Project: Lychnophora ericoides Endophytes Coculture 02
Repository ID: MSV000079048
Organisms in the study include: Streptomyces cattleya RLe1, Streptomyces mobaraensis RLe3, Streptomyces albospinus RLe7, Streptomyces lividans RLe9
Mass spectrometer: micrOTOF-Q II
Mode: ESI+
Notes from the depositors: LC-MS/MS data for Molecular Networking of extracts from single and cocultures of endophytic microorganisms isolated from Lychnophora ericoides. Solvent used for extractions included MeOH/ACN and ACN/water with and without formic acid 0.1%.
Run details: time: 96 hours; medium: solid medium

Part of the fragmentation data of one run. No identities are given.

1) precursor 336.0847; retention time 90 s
mass/charge	Rel. Int.
148.996	29
167.009	12
185.019	14
215.040	13
233.052	33
235.062	12
249.064	13
251.060	31
258.900	16
261.075	100
269.069	44
270.070	12
276.909	23
293.073	18
294.918	23
297.133	25
312.928	18
321.093	32

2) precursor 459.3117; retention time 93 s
mass/charge	Rel. Int.
142.105	2
195.154	4
212.179	5
237.175	5
254.199	2
255.186	4
269.188	5
367.271	19
368.273	6
409.294	79
410.294	17
411.297	2
427.305	100
428.305	32
429.306	4

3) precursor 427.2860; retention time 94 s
mass/charge	Rel. Int.
195.153	3
212.179	3
237.173	3
255.184	2
257.201	2
269.187	3
367.270	18
368.272	5
409.292	100
410.293	19
411.295	3

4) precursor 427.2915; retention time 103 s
mass/charge	Rel. Int.
195.152	3
212.177	4
237.172	2
257.197	2
269.184	3
367.266	18
368.269	4
409.289	100
410.289	19
411.292	2

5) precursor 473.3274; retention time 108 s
mass/charge	Rel. Int.
170.123	3
195.150	4
212.176	7
237.173	3
254.197	3
255.182	4
281.102	2
283.200	6
381.281	17
382.284	4
423.301	57
424.302	13
425.307	2
441.312	100
442.313	28
443.320	4

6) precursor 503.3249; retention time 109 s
mass/charge	Rel. Int.
136.085	17
176.131	12
211.147	18
220.138	21
229.156	18
239.171	15
248.133	24
310.210	22
369.239	13
396.247	21
414.259	30
445.278	21
467.314	16
485.331	74
486.328	22
487.298	100
488.300	25
501.265	42

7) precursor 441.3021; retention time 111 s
mass/charge	Rel. Int.
170.120	3
195.149	5
212.178	7
237.172	5
255.184	5
257.197	5
260.095	4
267.093	4
283.201	4
296.112	3
367.267	6
381.282	29
382.286	8
409.288	18
423.303	100
424.306	31
425.310	6
427.300	16

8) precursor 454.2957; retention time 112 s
mass/charge	Rel. Int.
156.114	12
169.111	12
186.134	10
212.176	10
277.093	6
281.099	8
282.192	100
283.194	17
299.217	14
311.137	6
367.265	25
395.266	6
409.288	54
410.280	5
412.286	6
423.303	11
427.300	94
441.310	27

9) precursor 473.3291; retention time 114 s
mass/charge	Rel. Int.
142.121	2
167.158	2
170.122	4
195.151	5
212.178	5
237.173	4
254.198	3
255.185	4
283.202	4
381.284	18
382.285	5
423.306	55
424.307	16
425.310	3
441.318	100
442.320	30
443.323	4

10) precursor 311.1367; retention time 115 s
mass/charge	Rel. Int.
219.104	44
258.901	20
276.908	21
279.119	100
294.101	15
294.913	22
309.136	21

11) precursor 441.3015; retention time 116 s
mass/charge	Rel. Int.
141.119	3
170.121	5
195.153	5
212.179	7
237.169	3
254.197	4
257.199	4
281.102	4
283.206	5
321.066	6
367.273	3
381.287	25
382.289	4
409.292	8
423.309	100
424.311	28
425.315	5
427.304	4

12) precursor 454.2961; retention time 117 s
mass/charge	Rel. Int.
156.120	18
251.174	8
257.198	14
260.099	13
267.093	11
271.181	9
281.102	25
282.195	100
283.199	19
296.119	11
358.120	8
381.286	9
395.275	8
409.285	10
412.293	8
423.309	12
427.296	16
441.328	10
